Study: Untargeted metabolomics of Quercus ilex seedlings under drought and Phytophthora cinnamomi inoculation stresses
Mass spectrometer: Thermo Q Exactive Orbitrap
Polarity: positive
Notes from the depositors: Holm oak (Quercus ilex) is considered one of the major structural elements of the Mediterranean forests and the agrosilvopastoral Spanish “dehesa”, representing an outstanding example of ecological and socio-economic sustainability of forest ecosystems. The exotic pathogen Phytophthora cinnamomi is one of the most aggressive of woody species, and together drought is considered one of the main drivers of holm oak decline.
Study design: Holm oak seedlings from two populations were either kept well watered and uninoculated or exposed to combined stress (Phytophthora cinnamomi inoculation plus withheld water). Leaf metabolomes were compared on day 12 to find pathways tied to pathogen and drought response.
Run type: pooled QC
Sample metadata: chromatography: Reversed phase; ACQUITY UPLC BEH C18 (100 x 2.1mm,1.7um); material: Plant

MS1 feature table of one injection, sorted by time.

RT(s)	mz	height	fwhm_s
317	583.2137	1.5e6	4
317	465.1963	1.4e6	3
317	415.2082	1.1e7	2
317	393.2262	1.9e6	2
318	179.1063	8.5e6	3
318	214.1433	4.2e6	2
318	265.1541	2.9e6	3
318	228.1590	1.6e6	3
318	235.0726	1.4e6	3
318	451.0861	2.1e6	3
318	317.0286	1.3e6	3
318	134.9962	5.7e6	19
318	406.1487	4.2e6	3
318	227.1636	3.3e6	5
318	182.1899	3.0e6	3
318	383.1305	2.3e6	3
318	378.1750	2.0e6	3
319	473.1773	3.9e6	3
319	331.1532	2.4e6	4
319	451.1951	2.3e6	3
319	249.1455	1.6e6	3
319	481.2270	1.5e6	4
319	211.1299	4.8e6	3
319	465.1720	4.6e6	2
319	209.0804	3.0e6	3
319	129.0543	2.7e6	6
319	171.1375	2.2e6	3
319	295.0260	1.7e6	2
319	279.0535	1.5e6	3
319	177.0906	8.8e6	3
319	195.1013	4.7e6	3
319	247.1299	3.7e6	3
319	611.4478	1.6e6	2
319	505.2025	1.5e6	2
319	460.2166	1.5e6	2
320	225.1480	9.6e6	3
320	142.1224	4.3e6	3
320	515.2087	8.9e6	3
320	457.0367	2.9e6	4
320	452.0809	2.4e6	3
320	303.0128	7.5e6	3
320	181.1219	7.0e6	3
320	493.2268	2.7e6	3
320	510.2534	2.6e6	3
320	355.1720	5.0e6	3
320	311.1483	4.9e6	7
320	329.1588	3.8e6	3
320	350.2167	2.0e6	3
320	392.2270	1.4e6	3
320	125.0594	1.3e6	3
321	249.1116	8.1e6	3
321	139.1114	3.2e6	3
321	211.1688	2.5e6	3
321	267.1222	1.7e6	3
321	359.7629	1.5e6	3
321	605.2191	1.5e6	3
321	600.2638	1.3e6	3
321	267.1561	4.2e6	3
321	348.7721	3.5e6	3
321	470.3691	3.4e6	3
321	401.1562	2.4e6	3
321	387.2004	2.2e6	3
321	183.1013	1.9e6	3
321	498.4003	2.8e6	3
321	522.1807	2.3e6	3
321	335.1329	1.7e6	3
321	203.1274	1.6e6	3
322	527.1360	3.7e6	3
322	145.0856	1.6e6	3
322	123.1165	9.9e6	5
322	225.1091	7.3e6	3
322	185.1169	5.7e6	3
322	423.1617	2.0e6	3
322	498.2534	1.2e7	3
322	260.0905	2.5e6	2
323	465.1715	3.4e6	2
323	425.1773	2.7e6	3
323	378.1749	1.8e6	3
323	129.0542	2.9e6	3
323	383.1303	2.1e6	3
323	431.1666	1.6e6	3
324	662.2217	6.4e6	3
324	501.1930	2.7e6	4
324	479.2113	1.4e6	3
324	417.1721	5.0e6	3
324	412.2167	4.6e6	3
324	105.0696	1.3e7	3
324	109.0645	5.6e6	3
324	177.1269	4.9e6	3
324	244.1215	4.7e6	2
324	338.0803	3.2e6	3
324	165.1270	2.2e6	3
324	263.1038	2.1e6	3
324	159.1165	1.7e6	3
324	115.0751	1.6e6	4
325	449.1772	1.2e7	3
325	135.0801	1.2e7	3
325	119.0853	1.1e7	3
325	270.2058	9.1e6	3
325	325.0726	9.0e6	3
325	151.0750	6.3e6	3
325	109.1009	5.4e6	5
325	309.1006	4.7e6	3
325	171.1164	4.4e6	3
325	133.1009	3.9e6	3
325	179.1426	3.9e6	3
325	163.1113	2.9e6	3
325	133.0645	2.7e6	3
325	121.0645	2.4e6	3
325	93.0696	2.3e6	3
325	589.2243	2.2e6	2
325	584.2688	2.0e6	3
325	433.2058	2.0e6	5
325	91.0539	1.6e6	3
325	267.1221	1.6e6	5
325	341.1266	1.5e6	3
325	516.2120	1.4e6	4
325	443.1880	1.4e6	3
325	145.1008	1.3e6	3
325	473.1983	1.3e7	4
325	468.2429	2.2e6	3
325	309.1302	3.0e6	2
325	451.2164	1.9e6	3
325	529.2038	1.8e6	2
325	524.2481	1.7e6	2
326	193.1584	4.5e6	4
326	251.1611	2.7e6	3
326	175.1477	4.3e6	3
326	401.1563	1.0e7	2
326	249.1456	3.9e6	3
326	467.1514	2.3e6	5
326	331.1533	2.0e6	3
326	396.2009	1.4e6	3
326	584.4369	4.5e6	3
326	292.7222	3.4e6	2
326	545.1618	2.4e6	3
327	554.2585	3.1e6	5
327	353.1564	1.1e7	3
327	249.1116	8.9e6	5
327	187.1325	4.2e6	3
327	193.0857	4.2e6	3
327	559.2139	2.9e6	5
327	348.2010	2.5e6	3
327	447.1616	2.1e6	3
327	209.1144	5.8e6	3
327	475.1776	1.7e6	3
327	162.0910	1.7e6	3
327	466.0971	1.4e6	2
328	547.1776	5.9e6	4
328	363.1431	5.9e6	3
328	303.0130	4.4e6	3
328	413.2135	1.9e6	3
328	542.2223	2.8e6	3
328	575.1723	2.0e6	3
328	309.0960	1.4e6	6
329	540.2431	1.8e6	3
329	378.1750	1.5e6	3
329	545.1978	1.5e6	3
329	447.2211	1.4e6	6
329	211.0961	4.9e6	3
330	487.0837	6.9e6	3
330	134.9962	5.6e6	13
330	303.0492	3.7e6	3
330	263.1273	3.6e6	3
330	383.1304	2.2e6	3
330	591.2035	1.5e6	3
330	443.1901	4.8e6	3
330	361.1638	3.8e6	3
330	205.1431	2.6e6	3
330	465.1721	2.5e6	3
330	575.2091	2.0e6	3
330	389.1774	4.1e6	3
330	397.1637	2.3e6	5
330	384.2219	1.4e6	3
331	529.2034	5.3e6	3
331	524.2480	5.1e6	3
331	579.2191	1.7e6	4
331	507.2214	1.5e6	2
331	371.1669	1.2e7	3
331	147.0437	3.2e6	9
331	545.1618	3.1e6	3
331	482.2586	1.4e6	4
331	289.0701	1.8e6	3
332	477.1932	1.2e7	3
332	571.1986	3.8e6	2
332	449.0705	3.5e6	3
332	129.0543	2.8e6	11
332	207.1014	1.7e6	8
332	531.2037	1.4e6	5
332	597.2294	5.3e6	5
332	163.1114	2.1e6	3
332	211.1298	1.7e6	3
333	137.0958	5.8e6	3
333	175.1477	5.2e6	3
333	155.1063	3.1e6	3
333	601.1175	1.8e6	3
333	225.1843	1.3e6	3
333	109.1009	8.8e6	3
333	348.2010	8.5e6	3
333	149.0958	6.6e6	3
